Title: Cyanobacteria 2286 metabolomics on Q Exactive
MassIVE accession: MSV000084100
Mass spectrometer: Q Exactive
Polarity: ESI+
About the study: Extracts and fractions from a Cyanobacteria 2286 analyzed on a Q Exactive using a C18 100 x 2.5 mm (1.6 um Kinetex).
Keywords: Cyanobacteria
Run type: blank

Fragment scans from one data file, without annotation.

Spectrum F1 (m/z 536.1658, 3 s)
m/z;rel_int
69.973;56
73.048;79
91.057;506
149.046;154
167.056;656
239.095;59
267.001;72
281.054;101
283.032;116
299.062;999
344.979;153
359.032;72
415.039;96
529.820;71

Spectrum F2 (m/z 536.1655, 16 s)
m/z;rel_int
52.901;41
68.985;48
73.048;80
91.058;419
149.046;179
161.002;53
167.056;562
223.065;55
225.044;87
239.097;88
281.053;162
283.032;137
294.741;55
299.063;999
342.751;61
344.979;127
359.031;115
428.445;54

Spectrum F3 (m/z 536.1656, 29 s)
m/z;rel_int
84.092;80
91.058;418
149.045;144
167.056;534
225.045;78
239.098;85
281.053;158
283.033;98
299.063;999
344.978;102
415.041;68

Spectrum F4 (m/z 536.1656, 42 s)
m/z;rel_int
67.009;59
86.055;69
91.058;398
149.045;159
167.055;415
173.198;73
239.096;81
281.051;120
283.033;103
299.063;999
310.727;69
415.038;116

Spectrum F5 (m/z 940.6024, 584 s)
m/z;rel_int
73.029;59
73.048;185
91.058;999
167.056;141
223.065;154
225.045;96
237.081;277
285.012;209
290.069;68
299.064;171
300.062;74
355.072;184
356.073;115
357.070;79
359.029;154
360.031;91
361.030;87
372.104;82
430.765;81
431.086;80
563.986;72
868.616;78

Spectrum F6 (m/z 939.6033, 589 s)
m/z;rel_int
73.047;208
91.058;999
93.037;53
114.074;185
149.046;48
167.056;230
223.065;85
225.045;190
226.042;63
237.080;514
238.080;107
239.097;73
268.980;62
283.033;76
285.012;169
286.013;60
299.062;230
300.065;133
303.022;80
355.073;245
356.073;198
359.030;142
360.034;59
371.104;124
373.085;82
429.091;109
430.093;67
491.078;49

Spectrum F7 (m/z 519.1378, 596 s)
m/z;rel_int
73.048;119
91.058;471
93.873;31
114.074;79
149.046;183
160.974;31
167.056;518
174.990;28
221.087;37
225.044;75
239.096;87
267.001;77
281.052;206
283.032;183
299.063;999
344.976;177
359.031;48
366.018;36
415.040;81

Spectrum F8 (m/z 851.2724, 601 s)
m/z;rel_int
73.048;154
91.058;999
92.057;160
93.055;76
114.074;207
149.046;70
167.057;163
193.226;58
195.099;58
221.829;63
223.064;71
225.045;80
227.042;90
285.010;113
299.066;155
300.064;129
301.062;101
328.857;66
346.195;174
355.072;155
356.073;93
357.070;94
358.070;87
360.034;131
361.029;110

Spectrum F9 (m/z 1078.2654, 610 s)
m/z;rel_int
73.048;148
91.058;999
91.871;49
92.057;77
93.054;222
102.038;48
114.074;192
149.046;128
167.057;141
169.054;61
225.044;104
227.042;124
268.982;64
281.053;67
285.013;119
287.009;143
299.064;121
300.066;113
301.063;124
303.024;57
355.073;90
356.073;73
357.068;204
358.071;132
359.031;73
360.031;57
361.030;96
373.097;83

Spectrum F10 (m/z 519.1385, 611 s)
m/z;rel_int
73.047;103
91.058;450
114.074;101
149.045;272
167.056;553
190.073;51
192.208;41
223.064;57
225.044;53
239.098;147
267.001;70
281.054;189
283.031;213
283.323;51
299.063;999
342.069;56
344.980;145
359.028;54
360.750;48
415.040;159

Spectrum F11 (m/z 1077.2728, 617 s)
m/z;rel_int
73.048;205
75.045;47
83.920;52
91.058;999
92.057;78
93.055;150
114.074;145
167.057;149
225.045;72
226.045;109
240.096;60
285.012;85
287.011;90
299.065;132
300.066;121
301.064;103
305.023;62
352.052;59
355.074;152
356.072;89
357.070;227
358.070;111
360.032;76
361.031;197
364.286;71
372.101;65
375.086;65
838.131;71

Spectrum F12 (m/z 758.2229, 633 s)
m/z;rel_int
73.047;210
79.021;32
81.001;29
91.058;999
93.037;39
114.074;158
149.045;219
167.056;605
190.072;32
207.032;27
221.085;102
223.064;28
225.044;279
227.023;51
239.095;258
266.999;36
268.979;37
281.052;148
283.031;103
285.010;71
299.062;932
322.078;28
342.998;33
344.978;107
355.071;108
359.030;259
415.038;82
429.089;96

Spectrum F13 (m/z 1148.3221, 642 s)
m/z;rel_int
73.047;220
91.058;999
92.057;46
93.055;44
114.074;170
149.045;90
167.056;243
223.065;51
225.043;174
226.046;44
239.096;38
268.977;72
281.053;46
283.032;47
285.009;180
299.062;254
300.063;102
301.063;58
303.021;76
355.071;248
356.073;90
357.068;75
359.029;146
360.032;64
361.030;58
371.102;72
373.086;45
429.093;59
